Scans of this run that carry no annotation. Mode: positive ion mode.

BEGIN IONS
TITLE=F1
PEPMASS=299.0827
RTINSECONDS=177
129.1027 4
130.0665 16
136.0628 23
137.0627 4
148.0754 19
157.0746 4
169.0741 4
170.0922 7
174.0573 6
176.0726 4
180.0807 19
197.1089 16
243.1122 100
244.1159 6
END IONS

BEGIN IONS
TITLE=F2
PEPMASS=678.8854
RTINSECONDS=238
141.0670 16
158.0934 62
175.1223 12
183.1511 29
186.0873 100
211.1433 25
226.1187 30
268.1269 16
285.1564 89
286.1591 18
313.1515 11
374.2071 17
536.8120 33
537.3175 28
END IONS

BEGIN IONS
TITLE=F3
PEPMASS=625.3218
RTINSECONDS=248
331.9549 2
393.9713 3
413.9785 2
455.9878 2
475.9924 3
477.9903 4
540.0065 14
541.0105 2
558.0176 4
622.0290 100
623.0323 27
END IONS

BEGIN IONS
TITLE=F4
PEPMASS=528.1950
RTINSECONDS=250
214.9569 6
317.2261 7
335.2399 12
427.1467 5
460.2504 5
469.1592 8
487.1665 44
488.1675 9
489.1628 5
489.2041 5
505.1791 100
506.1806 25
507.1821 12
523.1861 6
END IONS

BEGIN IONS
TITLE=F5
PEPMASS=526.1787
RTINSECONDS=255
196.9427 2
214.9550 2
369.1754 5
387.1854 10
405.1970 8
423.2050 4
467.1395 3
485.1531 50
486.1536 17
487.1530 4
503.1623 100
504.1651 25
505.1616 8
521.1738 5
END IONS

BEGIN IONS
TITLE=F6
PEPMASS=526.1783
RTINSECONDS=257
196.9428 4
214.9544 3
369.1713 4
387.1863 13
405.1978 10
423.2040 7
467.1344 2
485.1522 48
486.1552 12
487.1554 6
503.1625 100
504.1660 23
505.1637 7
521.1734 4
END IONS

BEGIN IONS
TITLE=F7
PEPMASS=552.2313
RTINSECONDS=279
143.0777 6
148.0044 29
314.1211 5
393.2395 5
411.2483 11
482.2292 6
500.2357 11
501.2443 7
515.2772 5
518.2438 12
534.2202 15
536.2296 10
536.2686 8
552.2285 100
END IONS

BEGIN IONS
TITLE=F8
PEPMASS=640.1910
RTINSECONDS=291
465.2888 4
502.2372 5
505.2790 4
520.2397 7
521.2391 7
522.2449 5
526.2560 42
527.2630 9
528.2551 6
538.2513 14
539.2562 7
540.2538 6
544.2682 5
640.1900 100
END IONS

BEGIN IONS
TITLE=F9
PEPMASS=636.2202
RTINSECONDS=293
124.0782 5
464.2823 8
486.2664 10
502.2325 31
503.2285 6
504.2752 34
505.2807 9
520.2402 74
521.2475 24
526.2583 20
538.2500 100
539.2547 27
540.2483 8
556.2609 7
END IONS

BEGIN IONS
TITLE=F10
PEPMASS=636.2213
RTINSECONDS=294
180.1005 9
301.1552 8
486.2614 14
502.2317 41
504.2795 28
505.2814 12
520.2437 52
521.2448 14
522.2377 14
526.2593 37
538.2508 100
539.2544 23
540.2522 17
556.2623 11
END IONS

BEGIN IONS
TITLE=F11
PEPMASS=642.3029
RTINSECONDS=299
162.0912 27
180.1014 10
206.0818 100
207.0853 15
219.1134 11
280.1163 12
301.1528 26
308.1116 9
429.1640 32
517.2188 45
518.2240 10
526.2524 18
602.0158 8
640.1862 36
END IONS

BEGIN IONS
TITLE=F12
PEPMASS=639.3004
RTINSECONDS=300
162.0907 19
180.1017 31
206.0809 100
301.1540 30
303.1680 23
308.1122 11
398.2093 14
429.1676 18
517.2180 37
518.2167 11
526.2567 17
527.2572 9
554.2440 9
602.0282 16
END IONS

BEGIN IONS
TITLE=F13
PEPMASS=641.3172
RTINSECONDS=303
162.0909 19
180.1024 45
206.0815 100
207.0855 15
208.0943 9
280.1179 8
303.1690 17
308.1158 29
309.1164 9
398.2103 18
429.1647 17
431.1859 11
517.2183 36
556.2620 14
END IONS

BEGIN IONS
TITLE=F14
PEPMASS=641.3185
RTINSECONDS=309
162.0943 11
180.1013 100
181.1042 21
206.0793 27
301.1563 19
303.1698 46
304.1760 12
308.1135 31
329.1508 15
398.2099 26
429.1654 45
456.2188 10
517.2291 12
527.1964 13
END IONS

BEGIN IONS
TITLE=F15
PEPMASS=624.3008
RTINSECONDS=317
393.9715 3
475.9951 2
477.9886 4
540.0062 12
558.0177 4
622.0288 100
END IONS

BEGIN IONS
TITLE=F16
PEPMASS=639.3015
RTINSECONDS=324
301.1549 100
302.1577 16
429.1656 16
431.1837 12
432.1859 11
526.2542 6
536.2387 26
537.2621 7
554.2335 5
595.2629 5
596.2031 6
602.0211 11
639.3071 8
END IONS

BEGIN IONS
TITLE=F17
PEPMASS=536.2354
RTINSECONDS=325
429.2289 2
447.2459 1
518.2272 4
519.2457 1
520.2393 2
533.3431 7
534.3574 2
536.2343 100
END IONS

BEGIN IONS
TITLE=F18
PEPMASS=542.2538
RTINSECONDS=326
162.1124 18
503.2341 19
504.2281 4
508.2496 7
518.2006 5
520.2450 5
521.2451 26
522.2393 10
524.2318 5
526.2688 4
538.2504 18
539.2542 100
540.2510 60
542.2499 25
END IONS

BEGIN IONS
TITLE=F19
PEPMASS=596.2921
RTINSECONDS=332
126.0559 3
138.0560 3
204.0888 6
527.3085 2
534.2216 2
538.2542 3
544.3446 4
560.2703 3
563.2873 2
576.2751 4
578.2826 10
579.2900 4
594.2776 45
596.2936 100
END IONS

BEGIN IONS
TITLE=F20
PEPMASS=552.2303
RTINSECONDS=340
395.2291 60
396.2316 19
413.2369 88
414.2406 23
431.2462 36
432.2531 11
493.1927 100
494.1916 24
495.1925 13
511.2027 87
512.2087 34
513.2020 11
529.2130 52
530.2151 13
END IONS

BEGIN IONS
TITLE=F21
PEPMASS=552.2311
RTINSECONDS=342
395.2271 78
396.2277 15
413.2370 100
414.2365 27
431.2468 30
432.2498 12
493.1907 73
494.1945 24
511.2025 78
512.2048 37
513.2036 13
529.2155 88
530.2180 25
547.2222 17
END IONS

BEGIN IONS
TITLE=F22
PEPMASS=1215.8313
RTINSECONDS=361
435.2490 46
436.2519 14
819.5079 75
820.5118 85
821.5205 100
822.5251 40
823.5225 17
824.5185 8
825.5262 39
826.5267 22
827.5292 7
837.5229 4
838.5212 4
1212.7886 2
END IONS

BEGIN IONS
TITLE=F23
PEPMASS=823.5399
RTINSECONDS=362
429.2397 56
430.2409 34
431.2447 31
435.2494 81
436.2532 28
465.2511 37
624.3634 24
624.8724 27
625.3788 19
805.5217 28
819.5008 20
820.5120 42
821.5215 100
823.5384 29
END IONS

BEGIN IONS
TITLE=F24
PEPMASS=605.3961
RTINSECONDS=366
309.2585 26
355.2630 22
400.2447 56
400.7487 28
401.2512 28
408.2423 53
408.7447 30
409.2499 100
409.7517 42
418.2556 30
426.2538 62
426.7560 42
427.2201 26
445.2270 51
END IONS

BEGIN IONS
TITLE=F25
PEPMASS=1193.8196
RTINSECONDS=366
411.2531 59
412.2565 11
413.2672 100
414.2684 29
415.2730 10
431.2823 7
799.5013 5
801.5291 11
802.5240 6
803.5367 11
804.5471 8
END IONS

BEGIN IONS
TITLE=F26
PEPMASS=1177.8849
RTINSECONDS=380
339.2689 6
357.2794 100
358.2826 26
359.2858 3
375.2897 20
376.2933 5
393.3003 2
767.5815 3
785.5923 17
786.5954 10
787.5994 3
END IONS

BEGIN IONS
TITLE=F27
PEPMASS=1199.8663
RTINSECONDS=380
415.2824 100
416.2858 25
417.2894 4
433.2932 13
434.2969 3
807.5746 17
808.5776 10
809.5821 3
END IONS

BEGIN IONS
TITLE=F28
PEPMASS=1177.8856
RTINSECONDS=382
339.2692 10
340.2727 3
357.2799 100
358.2830 42
359.2860 5
375.2900 27
376.2933 7
393.3003 3
767.5822 4
768.5860 2
785.5930 20
786.5966 11
787.6000 3
END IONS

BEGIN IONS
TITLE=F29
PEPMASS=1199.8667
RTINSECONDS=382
413.2668 23
414.2705 6
415.2828 100
416.2862 25
417.2892 4
433.2933 13
434.2970 3
807.5755 16
808.5791 8
809.5815 2
END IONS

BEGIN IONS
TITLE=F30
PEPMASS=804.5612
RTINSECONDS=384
355.2635 2
357.2793 9
358.2827 3
410.2590 3
410.7596 2
411.2650 2
413.2667 100
414.2704 25
415.2815 24
416.2852 4
433.2934 3
END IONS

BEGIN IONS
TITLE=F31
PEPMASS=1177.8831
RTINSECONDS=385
339.2691 6
355.2634 6
357.2794 100
358.2830 28
359.2864 4
373.2750 8
374.2776 3
375.2900 15
376.2929 4
783.5756 2
784.5822 2
785.5904 8
786.5939 4
END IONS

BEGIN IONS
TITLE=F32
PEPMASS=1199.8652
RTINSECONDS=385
413.2669 100
414.2704 30
415.2818 84
416.2864 20
417.2882 3
433.2934 12
434.2961 3
805.5548 3
807.5744 11
808.5726 6
END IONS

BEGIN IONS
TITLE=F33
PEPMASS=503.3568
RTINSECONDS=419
501.3548 28
503.3547 100
END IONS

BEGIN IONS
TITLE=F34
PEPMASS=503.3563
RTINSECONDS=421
445.2645 2
501.3547 33
503.3552 100
END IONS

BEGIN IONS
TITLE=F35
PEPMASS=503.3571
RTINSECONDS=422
136.9232 2
402.1961 3
501.3540 39
503.3560 100
END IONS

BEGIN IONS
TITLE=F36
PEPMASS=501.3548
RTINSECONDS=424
402.2033 4
501.3547 100
END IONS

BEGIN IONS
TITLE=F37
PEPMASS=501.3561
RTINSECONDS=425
501.2883 4
501.3557 100
END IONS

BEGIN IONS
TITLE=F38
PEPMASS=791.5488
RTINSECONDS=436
109.1010 4
397.2394 8
415.2521 39
416.2566 15
417.2620 4
433.2641 57
434.2693 13
435.2697 4
451.2739 100
452.2825 18
453.2692 4
621.4149 3
791.5511 44
END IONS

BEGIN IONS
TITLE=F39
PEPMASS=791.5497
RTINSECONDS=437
259.2412 5
359.2941 8
397.2375 5
415.2506 43
416.2568 10
433.2656 50
434.2658 11
451.2734 100
452.2777 26
453.2807 8
576.8949 5
791.5486 42
END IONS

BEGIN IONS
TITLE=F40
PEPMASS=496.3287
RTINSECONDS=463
493.3270 5
496.3279 100
END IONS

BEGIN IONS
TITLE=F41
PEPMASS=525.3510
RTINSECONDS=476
389.2534 5
525.3521 100
END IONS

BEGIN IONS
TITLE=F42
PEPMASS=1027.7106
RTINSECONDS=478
1027.7129 100
END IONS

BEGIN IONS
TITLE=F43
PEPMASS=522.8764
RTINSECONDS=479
81.0715 100
END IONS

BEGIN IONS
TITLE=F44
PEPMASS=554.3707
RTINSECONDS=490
389.2489 3
448.2868 2
493.3277 2
515.3118 15
516.3171 6
551.6234 2
554.3732 100
END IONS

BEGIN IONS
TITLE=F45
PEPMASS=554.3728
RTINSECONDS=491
389.2536 3
515.3134 6
516.3145 4
554.3730 100
END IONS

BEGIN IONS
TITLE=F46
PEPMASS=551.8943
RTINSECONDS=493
505.3398 100
END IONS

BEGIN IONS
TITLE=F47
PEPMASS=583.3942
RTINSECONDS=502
117.0901 2
447.2899 3
583.3936 100
END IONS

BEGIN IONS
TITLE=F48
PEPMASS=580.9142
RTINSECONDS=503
117.0906 74
157.1031 54
175.1349 85
389.2523 100
562.3716 56
END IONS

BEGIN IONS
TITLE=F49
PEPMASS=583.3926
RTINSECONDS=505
157.1236 1
314.1971 1
337.2732 2
447.2929 1
558.0283 1
583.3938 100
END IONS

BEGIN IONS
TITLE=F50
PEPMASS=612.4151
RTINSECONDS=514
282.2756 3
331.2064 3
505.3431 3
612.4162 100
END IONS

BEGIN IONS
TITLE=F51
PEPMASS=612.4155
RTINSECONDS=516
264.2679 2
284.8118 2
389.2523 2
447.2887 2
505.3362 2
506.3437 2
612.4133 100
END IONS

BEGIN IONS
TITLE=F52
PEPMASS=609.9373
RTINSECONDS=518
117.0916 57
184.8842 65
264.2689 100
313.1672 62
389.2596 79
447.2933 70
END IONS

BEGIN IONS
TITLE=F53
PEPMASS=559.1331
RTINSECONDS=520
207.0324 2
223.0628 6
225.0538 3
227.0407 2
268.9919 5
281.0532 3
285.0027 3
299.0630 2
301.0626 5
355.0698 4
356.0718 2
357.0693 9
358.0667 4
559.1309 100
END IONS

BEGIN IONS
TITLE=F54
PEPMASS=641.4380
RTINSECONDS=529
121.0136 4
137.0072 2
155.0200 2
171.0121 5
233.1785 1
389.2610 2
391.3054 3
447.2942 2
505.3364 1
621.4119 1
641.4348 100
END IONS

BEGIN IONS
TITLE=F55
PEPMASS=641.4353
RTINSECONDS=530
121.0139 4
137.0098 4
153.0033 5
155.0184 2
171.0127 4
389.2574 2
391.3067 4
447.2941 2
505.3419 2
641.4349 100
END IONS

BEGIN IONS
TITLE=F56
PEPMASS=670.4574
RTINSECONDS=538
121.0156 5
137.0091 3
153.0088 3
171.0170 5
352.8019 3
389.2552 2
391.3080 2
644.5923 3
670.4555 100
END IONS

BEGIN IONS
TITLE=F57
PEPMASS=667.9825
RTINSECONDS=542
121.0125 100
137.0103 83
139.0083 49
155.0209 71
171.0134 70
284.8196 56
352.8002 51
370.8144 64
392.3120 59
447.2999 54
524.5024 50
END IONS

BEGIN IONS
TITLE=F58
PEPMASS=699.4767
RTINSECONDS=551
117.0878 3
184.0741 9
447.2888 4
699.4749 100
END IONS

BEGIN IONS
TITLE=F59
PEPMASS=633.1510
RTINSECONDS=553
223.0670 4
225.0598 4
266.9979 3
285.0137 4
286.0117 3
299.0626 5
301.0614 5
355.0723 5
356.0704 5
357.0685 14
358.0690 5
361.0252 4
371.1026 3
633.1517 100
END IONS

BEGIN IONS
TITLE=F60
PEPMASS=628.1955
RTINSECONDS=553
223.0628 39
225.0428 20
266.9998 14
281.0502 21
285.0117 29
299.0633 45
300.0631 17
341.0156 13
355.0699 100
356.0683 32
357.0642 32
359.0287 24
371.1012 22
625.0396 13
END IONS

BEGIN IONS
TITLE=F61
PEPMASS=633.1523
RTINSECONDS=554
162.9075 5
223.0625 8
224.0690 6
225.0399 5
225.0616 5
267.9989 6
268.9892 7
301.0575 5
355.0715 7
357.0667 13
361.0245 5
372.1005 5
633.1501 100
END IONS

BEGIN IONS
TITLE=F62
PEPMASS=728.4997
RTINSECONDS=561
728.4971 100
END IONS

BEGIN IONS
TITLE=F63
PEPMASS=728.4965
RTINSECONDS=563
184.8893 3
728.5004 100
END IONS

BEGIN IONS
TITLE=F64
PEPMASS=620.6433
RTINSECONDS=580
329.9592 5
331.9541 9
351.9602 7
373.9648 5
393.9720 19
413.9790 13
415.9739 14
455.9894 18
457.9846 7
475.9960 20
477.9903 38
540.0070 100
541.0102 10
558.0189 33
END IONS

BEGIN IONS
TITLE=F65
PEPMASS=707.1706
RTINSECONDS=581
184.0740 6
223.0636 3
224.0663 2
225.0495 4
282.2790 3
299.0610 3
300.0633 2
301.0612 2
355.0692 5
356.0682 4
357.0681 8
358.0714 3
373.0930 2
707.1686 100
END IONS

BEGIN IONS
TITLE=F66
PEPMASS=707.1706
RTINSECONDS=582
184.0727 11
223.0641 5
299.0634 3
301.0611 4
343.0157 3
355.0720 10
356.0694 8
357.0637 9
358.0701 4
359.0259 3
360.0329 3
361.0254 6
431.0929 3
707.1709 100
END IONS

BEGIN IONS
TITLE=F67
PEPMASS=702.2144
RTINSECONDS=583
184.0740 31
223.0654 48
225.0447 15
281.0531 20
285.0091 33
299.0645 30
341.0174 20
355.0710 100
356.0688 36
357.0708 14
359.0268 34
360.0287 14
371.0991 37
429.0853 17
END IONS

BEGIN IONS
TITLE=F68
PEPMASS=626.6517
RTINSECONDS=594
190.9028 8
393.9727 4
457.9830 4
477.0014 6
478.9938 7
479.9909 4
541.0117 11
542.0099 10
559.0195 7
560.0222 5
622.0413 5
623.0320 100
624.0356 72
625.0382 11
END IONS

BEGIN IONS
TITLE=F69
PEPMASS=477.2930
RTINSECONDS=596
91.0555 8
121.0139 4
137.0104 5
147.1176 13
177.0125 5
253.0436 100
254.0466 10
271.0544 6
309.1052 53
310.1079 11
327.1159 5
365.1671 28
366.1673 9
462.2695 6
END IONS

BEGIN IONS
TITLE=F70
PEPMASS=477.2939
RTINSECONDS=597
82.9439 4
147.1176 8
153.0042 4
177.0124 4
251.0415 6
253.0423 100
254.0498 5
307.1080 5
309.1049 49
310.1059 11
311.1130 3
363.1733 8
365.1685 23
366.1686 8
END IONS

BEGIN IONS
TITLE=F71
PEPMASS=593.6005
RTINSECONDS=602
309.3303 21
310.3116 100
311.3151 25
312.3198 3
327.3354 21
328.3413 6
329.3401 2
338.3400 2
434.2863 2
593.6018 6
END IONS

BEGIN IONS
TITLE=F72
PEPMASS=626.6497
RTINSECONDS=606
456.9905 5
475.9914 4
477.9969 4
478.9861 4
540.0120 6
541.0071 18
542.0038 4
543.0161 4
559.0224 5
560.0172 5
622.0297 5
623.0329 100
624.0350 68
625.0383 8
END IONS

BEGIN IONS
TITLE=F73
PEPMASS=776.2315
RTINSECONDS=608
223.0652 28
225.0449 16
281.0511 19
285.0109 19
297.0829 13
299.0628 32
300.0637 15
341.0191 16
355.0714 100
356.0710 49
357.0696 20
359.0299 26
371.1007 39
429.0836 19
END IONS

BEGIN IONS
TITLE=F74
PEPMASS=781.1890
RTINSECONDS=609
223.0654 10
281.0497 6
285.0120 6
299.0652 9
300.0634 8
355.0717 17
356.0706 17
357.0678 21
358.0669 5
359.0278 6
360.0271 5
361.0265 8
373.0993 5
781.1896 100
END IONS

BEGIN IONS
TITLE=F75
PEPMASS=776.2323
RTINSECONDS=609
223.0640 27
225.0448 14
281.0508 18
285.0083 14
299.0624 39
300.0634 13
341.0181 17
355.0710 100
356.0703 35
357.0702 19
359.0293 28
371.1006 34
372.0987 13
429.0895 23
END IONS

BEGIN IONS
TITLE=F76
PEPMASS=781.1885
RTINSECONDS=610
223.0643 7
299.0616 9
300.0683 6
301.0657 5
355.0720 27
356.0724 17
357.0706 18
358.0654 6
359.0287 10
360.0341 9
361.0238 7
371.1034 12
431.0851 6
781.1868 100
END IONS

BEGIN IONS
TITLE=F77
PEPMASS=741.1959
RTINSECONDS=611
149.0454 31
167.0539 23
225.0432 28
239.0953 19
281.0513 37
285.0094 17
299.0626 100
300.0625 27
341.0171 23
355.0689 19
359.0294 46
360.0282 17
415.0378 21
433.3011 23
END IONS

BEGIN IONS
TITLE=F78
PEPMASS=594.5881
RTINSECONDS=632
214.9871 3
236.2377 12
252.2697 8
264.2691 100
265.2732 16
282.2781 15
292.3011 10
309.3277 11
310.3128 57
311.3131 11
312.3241 4
327.3359 11
433.2989 8
576.5687 5
END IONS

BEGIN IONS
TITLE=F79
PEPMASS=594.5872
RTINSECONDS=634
236.2357 10
252.2685 9
264.2686 100
265.2741 20
282.2807 24
292.3038 9
299.0606 4
309.3235 9
310.3114 52
311.3138 15
327.3345 14
433.2964 9
434.3020 4
576.5705 5
END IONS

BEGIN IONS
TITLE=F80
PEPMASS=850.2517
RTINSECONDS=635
223.0639 22
225.0446 9
267.0006 9
281.0517 11
285.0092 13
299.0621 31
341.0182 13
355.0699 100
356.0711 34
357.0677 20
359.0293 25
371.1001 31
372.1024 14
429.0876 24
END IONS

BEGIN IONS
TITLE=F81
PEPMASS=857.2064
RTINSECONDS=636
225.0555 5
287.0058 6
301.0561 8
355.0691 14
356.0688 9
357.0694 22
358.0662 8
359.0299 12
359.0635 7
360.0318 7
361.0258 8
374.0971 7
855.2093 100
857.2070 67
END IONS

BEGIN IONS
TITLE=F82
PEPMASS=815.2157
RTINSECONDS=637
149.0443 25
167.0560 16
221.0848 21
225.0427 20
239.0963 45
281.0535 31
285.0098 22
299.0632 63
300.0608 20
355.0718 100
356.0709 29
357.0694 20
359.0285 31
415.0387 19
END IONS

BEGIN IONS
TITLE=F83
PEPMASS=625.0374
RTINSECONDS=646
393.9711 3
455.9883 2
475.9941 3
477.9894 5
540.0061 12
558.0170 4
622.0291 100
623.0320 17
END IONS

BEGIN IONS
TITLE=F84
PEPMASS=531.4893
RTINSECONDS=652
117.9596 5
307.1142 3
316.7956 4
318.7934 5
336.8022 11
361.8006 6
363.1761 8
363.7872 8
379.8108 5
381.8020 5
406.7926 6
408.7874 7
531.4851 100
END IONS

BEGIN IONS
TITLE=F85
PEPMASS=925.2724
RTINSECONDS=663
223.0638 20
299.0618 24
341.0168 14
355.0699 100
356.0693 33
357.0683 17
359.0281 24
371.1017 50
372.1017 17
429.0897 35
430.0908 14
431.0857 12
445.1185 13
922.0078 27
END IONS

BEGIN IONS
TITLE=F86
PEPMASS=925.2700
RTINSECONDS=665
223.0637 18
281.0521 13
285.0095 11
299.0617 28
341.0152 14
355.0713 100
356.0707 34
357.0684 21
359.0291 27
371.1017 45
372.1021 12
429.0882 35
430.0896 12
922.0082 31
END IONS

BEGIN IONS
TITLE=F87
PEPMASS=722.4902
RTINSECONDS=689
439.2046 6
495.2650 38
496.2738 15
497.2751 5
551.3274 42
552.3337 22
553.3348 4
607.3944 42
608.3920 15
609.3948 4
663.4510 26
664.4565 7
685.4377 100
686.4390 26
END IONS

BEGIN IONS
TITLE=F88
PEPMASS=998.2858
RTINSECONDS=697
281.0508 17
285.0079 15
299.0640 27
341.0166 19
355.0710 100
356.0716 30
357.0682 20
359.0263 23
371.1025 47
372.1031 20
373.0955 13
429.0879 44
430.0912 16
445.1208 21
END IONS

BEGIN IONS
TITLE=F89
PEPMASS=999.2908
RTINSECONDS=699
223.0640 17
281.0494 14
299.0604 33
300.0639 12
355.0721 100
356.0699 37
357.0701 18
359.0295 25
360.0322 11
371.1027 59
372.1015 19
429.0876 37
431.0937 14
445.1205 23
END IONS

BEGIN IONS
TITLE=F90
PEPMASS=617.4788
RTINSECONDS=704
289.9434 15
371.9698 10
393.9685 15
413.9818 12
415.9748 15
455.9887 23
475.9976 27
477.9886 36
540.0059 96
558.0172 41
559.5181 100
560.5223 40
561.5248 12
615.5779 19
END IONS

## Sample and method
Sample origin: Acinonyx jubatus
Mass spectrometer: maXis
Preparation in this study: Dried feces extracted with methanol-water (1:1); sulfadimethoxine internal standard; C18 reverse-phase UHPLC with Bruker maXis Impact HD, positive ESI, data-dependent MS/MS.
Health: healthy
Material: feces
Treatment: diet change to new meat diet
Method: C18 positive ESI maXis
Time: DAY 13
Dataset: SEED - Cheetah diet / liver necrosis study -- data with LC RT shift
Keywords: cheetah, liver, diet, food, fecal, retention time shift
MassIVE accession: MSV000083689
